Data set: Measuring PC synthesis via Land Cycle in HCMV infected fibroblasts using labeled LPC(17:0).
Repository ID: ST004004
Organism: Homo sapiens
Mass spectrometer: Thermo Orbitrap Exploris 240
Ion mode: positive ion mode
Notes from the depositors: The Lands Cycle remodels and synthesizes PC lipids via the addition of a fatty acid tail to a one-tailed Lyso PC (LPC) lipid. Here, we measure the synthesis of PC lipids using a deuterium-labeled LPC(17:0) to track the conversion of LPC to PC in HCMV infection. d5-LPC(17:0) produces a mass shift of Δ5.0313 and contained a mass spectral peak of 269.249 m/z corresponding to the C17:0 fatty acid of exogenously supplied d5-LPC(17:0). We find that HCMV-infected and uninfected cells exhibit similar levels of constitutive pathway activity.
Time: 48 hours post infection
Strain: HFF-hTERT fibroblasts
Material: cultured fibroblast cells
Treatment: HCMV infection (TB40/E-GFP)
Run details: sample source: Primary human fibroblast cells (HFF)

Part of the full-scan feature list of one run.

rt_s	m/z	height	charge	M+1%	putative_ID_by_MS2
456	776.558	1.9e6	-	-
457	812.516	7.7e5	-	-
458	534.524	1.3e7	1	38	C35H68NO2+
458	552.535	5.2e6	1	41	Cer 35:1;O2, C35H69NO3 [M+H]+
458	730.574	4.9e6	-	-
458	760.526	4.5e6	-	-
458	792.589	4.2e6	-	-
458	574.517	2.5e6	1	36
458	653.655	1.3e6	1	54
458	784.572	1.0e6	-	-
458	824.555	8.4e5	1	72
458	578.531	8.2e5	-	-
459	786.599	2.4e8	1	50	C44H85NO8P+
459	738.542	1.7e7	1	53	C42H77NO7P+
459	818.605	1.9e6	1	59
459	714.542	1.2e6	-	-
460	834.599	7.2e6	1	52
460	756.553	7.2e6	1	42	C42H79NO8P+
460	839.631	1.2e6	1	60
461	732.553	4.0e7	1	40	C40H79NO8P+
461	791.631	2.7e7	1	49
461	754.535	6.2e6	1	54
461	737.584	5.6e6	1	54
461	1108.770	2.4e6	1	54
461	731.577	1.8e6	-	-
461	1130.752	1.6e6	1	52
461	591.534	1.4e6	1	54
461	778.535	1.1e6	1	53
461	1464.100	8.5e5	1	126
462	810.600	2.9e7	1	54	C46H85NO8P+
462	537.535	2.2e7	1	32	C34H69N2O2+
462	753.616	1.2e7	1	45
462	764.639	1.0e7	1	40
462	638.655	4.3e6	1	42
462	624.640	1.8e6	-	-
462	790.611	8.2e5	-	-
462	748.584	3.8e7	1	44
462	726.542	8.7e6	1	42
462	815.631	4.4e6	1	52
462	860.615	8.3e5	-	-
462	816.550	7.5e5	-	-
463	794.604	7.5e6	1	56	PC O-38:5, C46H84NO7P [M+H]+
463	610.184	5.1e6	1	40
463	684.613	1.7e6	1	45
464	614.535	1.6e7	1	41	C36H68O6 [M+NH4]+
464	702.542	1.4e7	1	42	C39H76NO7P [M+H]+
464	698.629	8.3e6	1	45
464	764.558	7.6e6	1	47	C44H79NO7P+
464	1134.786	6.8e6	1	73
464	1156.768	4.3e6	1	70
464	619.490	2.1e6	1	45
464	635.464	8.0e5	-	-
464	848.615	7.7e5	-	-
465	798.600	3.5e7	1	47	C45H84NO8P [M+H]+
465	803.631	1.9e7	1	49
465	732.590	6.7e6	1	45	C41H83NO7P+
465	747.637	4.8e6	1	48	C42H87N2O6P [M+H]+
465	724.524	3.3e6	1	39	C39H76NO7P [M+Na]+
465	453.394	2.8e6	1	31
465	756.589	1.4e6	-	-
465	809.652	1.3e6	1	50
466	820.620	8.8e5	-	-
466	1560.193	7.5e5	1	82
466	718.574	7.3e6	1	42	C40H81NO7P+
466	836.615	6.8e6	1	49
466	797.651	1.4e6	1	47
466	1194.817	1.2e6	1	68
466	797.083	1.1e6	-	-
467	774.599	4.7e8	1	49
467	779.630	2.1e8	1	47
467	796.582	2.2e7	1	54
467	778.625	8.1e6	-	-
467	768.589	4.1e6	-	-	PC O-36:4, C44H82NO7P [M+H]+
467	758.605	2.2e6	1	61	C43H84NO7P [M+H]+
467	1553.226	9.7e5	1	100
467	799.096	8.5e5	-	-
468	759.636	3.6e6	1	53	C43H88N2O6P+
468	812.555	1.8e6	1	56
468	806.605	1.7e6	1	49
468	841.647	1.1e6	1	51
468	1548.194	1.1e6	1	135
469	554.550	9.3e6	1	33
469	864.568	2.0e6	1	62
469	576.532	9.5e5	-	-
470	750.540	1.8e6	1	40
470	728.558	6.0e6	1	50
470	776.558	5.6e6	1	57	C45H79NO7P+
470	798.540	1.7e6	1	56
471	397.331	1.2e7	1	23	C24H45O4+
471	656.582	4.4e6	1	46
471	720.590	3.6e6	1	38
471	607.433	1.7e6	1	49
471	778.612	8.8e5	-	-
471	1159.929	8.7e5	-	-
472	586.504	3.8e7	1	36	C34H64O6 [M+NH4]+
472	670.597	2.2e7	1	43
472	425.362	1.2e7	1	34	C26H49O4+
472	591.459	7.7e6	1	38
472	628.550	3.1e6	1	36
472	369.300	2.4e6	1	26
472	613.514	1.4e6	1	36
472	668.581	1.2e6	1	52
473	752.558	1.6e7	1	51
473	744.589	1.3e7	1	48
473	824.615	3.4e6	-	-	C47H86NO8P [M+H]+
473	1361.864	1.7e6	1	73
473	1339.882	1.2e6	1	80
473	769.637	1.1e6	-	-
473	770.569	1.3e7	1	49
473	548.540	4.8e6	1	39	Cer 36:1;O2, C36H71NO3 [M+H-H2O]+
473	782.604	3.5e6	1	48
473	792.550	2.5e6	1	56
473	566.550	2.0e6	1	34
473	829.647	1.4e6	-	-
473	775.545	1.4e6	1	41
473	1122.786	1.2e6	1	60
473	1144.768	9.2e5	1	53
474	746.569	2.9e7	1	48
474	605.550	1.0e6	1	38
475	768.550	5.4e6	1	51
475	609.592	1.1e6	1	36
476	785.652	7.5e6	1	46	SM 40:2;O2, C45H89N2O6P [M+H]+
476	662.608	2.1e6	1	36
476	830.649	9.2e5	1	34
476	790.532	9.0e5	1	54
477	800.615	2.1e7	1	52
477	812.615	1.8e7	-	-	PC 38:3, C46H86NO8P [M+H]+
477	767.631	8.4e6	1	54
477	740.558	4.3e6	1	42	C42H79NO7P+
477	817.647	3.5e6	-	-
477	972.733	1.7e6	1	53
477	994.715	1.5e6	1	41
477	762.541	1.1e6	1	46
477	807.652	1.0e6	1	47
478	762.601	1.4e7	1	49	C42H84NO8P [M+H]+
478	716.558	5.0e6	1	41	C40H79NO7P+
478	778.574	3.2e6	1	44	C45H81NO7P+
478	738.540	1.8e6	1	40	C40H78NNaO7P+
478	800.556	9.9e5	1	42
478	818.565	7.5e5	1	54
479	746.605	1.5e7	1	45
479	813.619	9.1e6	1	27
479	805.647	6.4e6	1	50
481	818.650	1.8e6	1	45
481	761.652	1.4e6	1	54	C43H90N2O6P+
481	811.667	1.5e7	1	51	C47H91N2O6P [M+H]+
481	784.584	4.9e6	-	-
481	838.631	4.0e6	-	-
481	770.605	3.9e6	1	50
481	833.649	1.7e6	-	-	C47H91N2NaO6P+
482	806.566	1.3e6	1	38
483	796.620	3.7e6	1	46
483	568.566	3.3e6	1	43	Cer 36:0;O2, C36H73NO3 [M+H]+
483	792.641	8.8e5	-	-
484	788.615	1.6e8	1	49	PC 36:1, C44H86NO8P [M+H]+
484	793.646	2.4e7	1	49
484	773.624	2.5e6	-	-
485	810.597	9.4e6	-	-	C44H86NNaO8P+
485	754.574	3.6e6	-	-
485	776.556	1.5e6	1	49	C45H79NO7P+
485	834.653	7.9e5	-	-
485	773.652	2.2e6	-	-	C44H90N2O6P+
485	839.634	1.8e6	-	-
485	878.584	1.5e6	1	52
486	1136.802	5.5e6	1	65
486	772.621	5.0e6	-	-	C44H87NO7P+
486	1158.784	3.6e6	1	63
486	684.202	2.8e6	1	51
487	562.555	9.8e5	1	39
489	734.606	1.7e6	1	50	C41H84NO7P [M+H]+
489	799.667	6.2e6	1	49	C46H91N2O6P [M+H]+
490	663.453	1.1e8	1	45
490	764.573	5.0e7	1	50
490	680.479	1.9e7	1	49
490	750.558	1.6e7	1	51
490	814.631	1.5e7	1	52	C46H88NO8P [M+H]+
490	722.526	6.3e6	1	44
490	685.435	6.3e6	1	45
490	1342.927	4.9e6	1	98
490	736.542	2.5e6	1	42
490	819.662	2.4e6	-	-
490	707.490	2.3e6	1	51
490	762.557	2.1e6	1	45
490	755.577	2.0e6	1	18
490	607.391	1.9e6	1	33
490	701.409	1.3e6	1	43
490	660.592	1.0e6	1	41
491	831.662	1.6e6	-	-
491	784.665	1.4e6	1	69
492	565.566	2.6e7	1	40	C36H73N2O2+
492	666.687	4.5e6	1	42
492	730.574	4.0e6	1	52	C41H81NO7P+
492	784.621	1.6e6	1	57	C45H86NO7P [M+H]+
492	652.671	1.5e6	1	36
492	780.589	1.2e6	1	53
492	587.548	9.9e5	1	38
492	807.650	9.4e5	1	19
493	826.631	3.6e6	1	52
493	777.620	1.2e6	-	-
494	810.681	3.9e6	1	52
494	624.236	9.4e5	1	38
495	832.663	4.7e6	1	54
495	820.582	1.2e6	1	44
495	825.683	8.8e5	1	55
496	760.621	4.0e6	1	50	C43H87NO7P+
497	776.616	1.4e6	-	-
497	775.668	8.6e5	1	38
497	582.582	9.8e5	1	43
498	768.589	2.1e6	1	51	C44H83NO7P+
498	790.572	8.2e5	1	52
499	787.668	1.1e7	1	50
499	974.749	1.6e6	1	66	Hex2Cer 42:1;O2, C54H103NO13 [M+H]+
499	996.731	1.2e6	1	60
501	802.631	9.9e6	1	55	C45H89NO8P+
501	807.663	3.5e6	1	60
501	813.683	4.5e7	1	53	C47H93N2O6P [M+H]+
501	614.535	2.6e7	1	40	C36H68O6 [M+NH4]+
501	698.629	1.8e7	1	44
501	425.363	7.5e6	1	25	C26H49O4+
501	619.490	7.2e6	1	40
501	397.331	3.7e6	1	26
501	684.613	3.2e6	1	43
501	656.582	2.4e6	1	43
501	635.464	1.4e6	1	42
501	576.571	8.0e5	1	39
502	453.394	5.4e6	1	31	C28H53O4+
503	835.665	6.0e6	1	54	C47H93N2NaO6P+
505	642.566	8.6e6	1	44	C38H76NO6+
505	726.660	6.4e6	1	43
505	798.681	2.5e6	1	48
505	820.663	2.4e6	1	59
505	647.522	2.1e6	1	39
505	481.425	1.1e6	1	31	C30H57O4+
505	798.637	1.0e6	1	55	PC O-38:3, C46H88NO7P [M+H]+
505	712.644	1.0e6	1	54
505	748.621	7.6e5	1	52
506	840.646	2.1e6	1	56
506	828.647	1.6e6	1	54	C47H90NO8P [M+H]+
506	620.597	7.5e5	1	39
506	670.634	2.1e6	1	49
506	586.540	1.8e6	1	43
506	602.587	1.2e6	1	43	Cer 40:2;O2, C40H77NO3 [M+H-H2O]+
507	551.503	6.2e6	1	39
507	591.496	3.6e6	1	44
507	824.696	1.1e6	1	47
507	846.678	1.0e6	1	59
509	662.608	3.1e6	1	49	C42H80NO4+
509	763.728	7.6e5	1	46
510	758.221	1.9e6	1	66
511	789.684	1.2e6	1	55	C45H93N2O6P [M+H]+
511	774.637	1.0e6	1	51	C44H88NO7P [M+H]+
512	612.556	1.3e6	1	40
512	617.511	1.1e6	1	39
512	696.650	7.7e5	1	45
513	646.613	3.0e6	1	49	C42H79NO3 [M+H]+
513	577.519	7.4e5	1	43
514	628.602	3.6e6	1	49	C42H78NO2+
514	668.595	1.6e6	1	47
515	801.684	5.6e6	1	51
515	816.647	1.9e6	1	53
515	823.665	8.4e5	1	47
518	834.678	4.1e6	1	49
518	812.697	3.8e6	1	51
519	827.699	3.9e6	1	52
519	600.556	1.7e6	1	45
519	605.511	1.7e6	1	38
519	616.602	1.5e6	1	42	C41H78NO2+
519	565.519	1.3e6	1	39
519	684.650	1.0e6	1	55
519	634.613	9.3e5	1	43
519	698.254	8.2e5	1	69
520	593.598	6.6e6	1	40	C38H77N2O2+
520	694.718	1.5e6	1	42
520	730.613	8.2e5	1	52
522	842.662	1.1e6	-	-	C48H92NO8P [M+H]+
524	548.504	8.6e5	1	35
526	626.572	1.2e6	1	40
526	631.527	9.8e5	1	40
527	803.700	8.4e5	1	50	SM 41:0;O2, C46H95N2O6P [M+H]+
530	604.603	4.4e6	1	43	C40H78NO2+
530	622.613	2.6e6	1	45	Cer 40:1;O2, C40H79NO3 [M+H]+
530	837.681	1.9e6	1	50	C47H95N2O6P [M+Na]+
530	644.595	1.8e6	1	39
531	453.394	2.4e6	1	36	C28H53O4+
531	848.694	1.0e6	1	57
531	826.712	9.7e5	1	55
532	642.566	1.5e7	1	43	C38H76NO6+
532	815.699	1.3e7	1	52	C47H96N2O6P+
532	726.660	1.0e7	1	47
532	647.522	4.0e6	1	45
532	712.644	2.0e6	1	38
532	481.425	2.0e6	1	29	C30H57O4+
532	684.613	1.5e6	1	37
532	832.240	1.2e6	1	71
533	630.618	1.8e7	1	47	C42H80NO2+
533	648.628	1.5e7	1	45	Cer 42:2;O2, C42H81NO3 [M+H]+
533	670.610	6.9e6	1	48
533	749.749	3.9e6	1	53
533	841.714	1.3e6	1	48
533	775.744	1.2e6	1	55
533	674.624	1.0e6	1	44
533	735.733	8.2e5	1	50
535	579.534	1.5e7	1	41	C37H71O4+
535	619.527	8.5e6	1	41
535	614.571	6.2e6	1	37
535	698.665	5.7e6	1	48
535	684.649	9.2e5	1	52
535	635.501	7.9e5	1	43
539	624.629	1.0e6	1	39	Cer 40:0;O2, C40H81NO3 [M+H]+
540	640.587	9.4e5	1	40
541	670.598	4.8e6	1	43
541	754.691	2.8e6	1	54	C46H92NO6+
541	675.553	1.1e6	1	48
542	632.634	7.4e5	1	46	C42H82NO2+
543	618.618	3.3e6	1	42	C41H80NO2+
543	636.629	2.3e6	1	45	Cer 41:1;O2, C41H81NO3 [M+H]+
543	650.644	1.8e6	1	49
544	658.611	1.5e6	1	43
545	829.715	1.2e6	1	55
546	644.634	1.5e6	1	44	Cer 43:2;O2, C43H83NO3 [M+H-H2O]+
546	662.644	1.2e6	1	51
553	638.644	1.0e6	1	41
557	632.634	1.3e7	1	46	C42H82NO2+
557	650.644	1.0e7	1	48	Cer 42:1;O2, C42H83NO3 [M+H]+
557	672.626	5.9e6	1	47
557	751.764	2.7e6	1	54
557	777.760	7.5e5	1	61
560	676.659	9.2e5	1	43
560	675.553	2.2e6	1	45
560	658.649	9.1e5	1	50	C44H84NO2+
560	481.425	8.6e5	1	34	C30H57O4+
561	670.598	8.6e6	1	44
561	754.691	5.1e6	1	50
561	740.676	9.3e5	1	53
561	712.644	7.4e5	1	55
562	509.456	8.3e5	1	37	C32H61O4+
563	607.566	2.5e7	1	44	C39H75O4+
563	341.305	2.4e6	1	22	C21H41O3+
563	1272.128	1.5e6	1	93
564	647.558	1.5e7	1	44
564	642.603	1.1e7	1	41	DG 36:0, C39H76O5 [M+NH4]+
564	726.696	1.1e7	1	51
564	712.681	1.8e6	1	47
564	684.649	1.3e6	1	46
564	663.532	1.2e6	1	47
566	652.660	1.3e6	1	45	Cer 42:0;O2, C42H85NO3 [M+H]+
570	646.649	1.2e6	1	43	C43H84NO2+
570	664.660	1.2e6	1	40
575	698.629	3.1e6	1	46	C42H84NO6+
575	782.722	1.7e6	1	49	C48H96NO6+
578	647.458	3.1e6	1	46
589	782.722	3.0e6	1	51
590	698.629	5.3e6	1	47
590	703.584	1.5e6	1	45
594	647.458	6.2e6	1	46
606	810.754	8.2e5	1	54
618	726.660	2.6e6	1	52	C44H88NO6+
618	810.754	1.5e6	1	56
645	754.691	1.3e6	1	50	C46H92NO6+
671	894.753	2.3e6	1	63
671	978.847	1.3e6	1	71
675	880.716	3.5e6	1	65
675	964.811	2.1e6	1	73
681	794.722	7.4e5	1	55
685	870.753	1.4e6	1	64
685	954.847	7.7e5	1	67
687	820.738	8.7e5	1	55	TG 48:2, C51H94O6 [M+NH4]+
689	896.769	9.1e6	1	62	TG 54:6, C57H98O6 [M+NH4]+
689	901.724	2.1e6	1	65
689	980.863	5.0e6	1	72
689	966.847	1.0e6	1	76
694	846.753	7.6e5	1	58	TG 50:3, C53H96O6 [M+NH4]+
697	643.542	7.5e5	1	47
701	774.600	9.8e5	1	51
702	872.769	7.9e6	1	61
702	956.863	4.6e6	1	63
702	877.724	1.9e6	1	60
702	796.738	1.5e6	1	57	TG 46:0, C49H94O6 [M+NH4]+
702	880.831	1.0e6	1	69	C55H110NO6+
702	942.847	9.1e5	1	63
702	834.753	8.5e5	1	54	TG 49:2, C52H96O6 [M+NH4]+
703	619.542	9.5e5	1	53
704	714.618	1.1e7	1	55	CE 22:6, C49H76O2 [M+NH4]+
704	798.711	7.2e6	1	57
704	719.573	5.2e6	1	56
704	369.351	3.7e6	1	29
704	784.695	1.4e6	1	51
704	756.664	1.2e6	1	56
704	735.547	1.2e6	1	55
707	822.753	3.2e6	1	60	TG 48:1, C51H96O6 [M+NH4]+
707	968.863	1.0e6	1	64
708	898.784	1.0e7	1	64	TG 54:5, C57H100O6 [M+NH4]+
708	982.878	4.3e6	1	69
708	903.740	2.4e6	1	62
708	906.847	1.7e6	1	69
708	827.709	7.8e5	1	60
709	645.558	3.3e6	1	50
709	724.696	1.6e6	1	56
709	640.602	1.5e6	1	49
711	690.618	2.0e6	1	44	CE 20:4, C47H76O2 [M+NH4]+
